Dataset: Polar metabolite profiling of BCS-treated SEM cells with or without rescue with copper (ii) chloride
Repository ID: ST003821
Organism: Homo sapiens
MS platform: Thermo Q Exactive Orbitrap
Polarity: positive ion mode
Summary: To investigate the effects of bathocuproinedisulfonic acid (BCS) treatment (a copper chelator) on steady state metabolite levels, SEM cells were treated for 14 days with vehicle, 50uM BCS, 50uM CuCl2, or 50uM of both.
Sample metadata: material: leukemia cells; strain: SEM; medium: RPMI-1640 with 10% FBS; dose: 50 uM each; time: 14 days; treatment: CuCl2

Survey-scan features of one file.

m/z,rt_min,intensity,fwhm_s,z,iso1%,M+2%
187.097,2.36,2.0e5,24,-,-,-
174.112,2.36,2.0e5,30,-,-,-
132.102,2.36,1.2e5,48,-,-,-
159.157,2.41,1.0e5,53,-,-,-
182.081,2.41,9.0e4,36,-,-,-
234.077,2.43,8.1e5,56,-,-,-
178.123,2.43,4.7e5,106,-,-,-
129.102,2.43,2.8e5,104,-,-,-
250.051,2.43,1.9e5,54,-,-,-
290.094,2.43,1.5e5,17,-,-,-
159.186,2.43,1.1e5,75,-,-,-
195.115,2.43,1.0e5,9,-,-,-
153.139,2.43,9.3e4,9,-,-,-
314.180,2.43,9.2e4,9,-,-,-
866.584,2.43,9.2e4,14,-,-,-
238.199,2.43,9.1e4,21,-,-,-
168.102,2.46,1.1e5,30,-,-,-
168.085,2.48,9.3e4,12,-,-,-
197.081,2.51,5.3e5,15,-,-,-
152.107,2.51,2.8e5,22,-,-,-
116.143,2.51,1.8e5,92,-,-,-
270.115,2.51,1.4e5,54,-,-,-
155.118,2.51,1.1e5,9,-,-,-
367.092,2.51,9.3e4,8,-,-,-
139.123,2.53,3.3e5,17,-,-,-
189.196,2.53,2.5e5,86,-,-,-
141.066,2.53,2.1e5,15,-,-,-
149.071,2.53,1.5e5,29,-,-,-
121.076,2.53,1.4e5,15,-,-,-
252.105,2.53,1.1e5,61,-,-,-
537.167,2.53,7.2e4,15,-,-,-
168.065,2.53,6.5e4,9,-,-,-
124.076,2.56,4.5e5,14,-,-,-
152.047,2.56,4.2e5,173,-,-,-
178.159,2.56,3.4e5,107,-,-,-
160.133,2.56,2.4e5,66,-,-,-
218.081,2.56,1.8e5,15,-,-,-
449.336,2.56,1.7e5,111,-,-,-
205.191,2.56,1.6e5,86,-,-,-
160.076,2.56,1.4e5,17,-,-,-
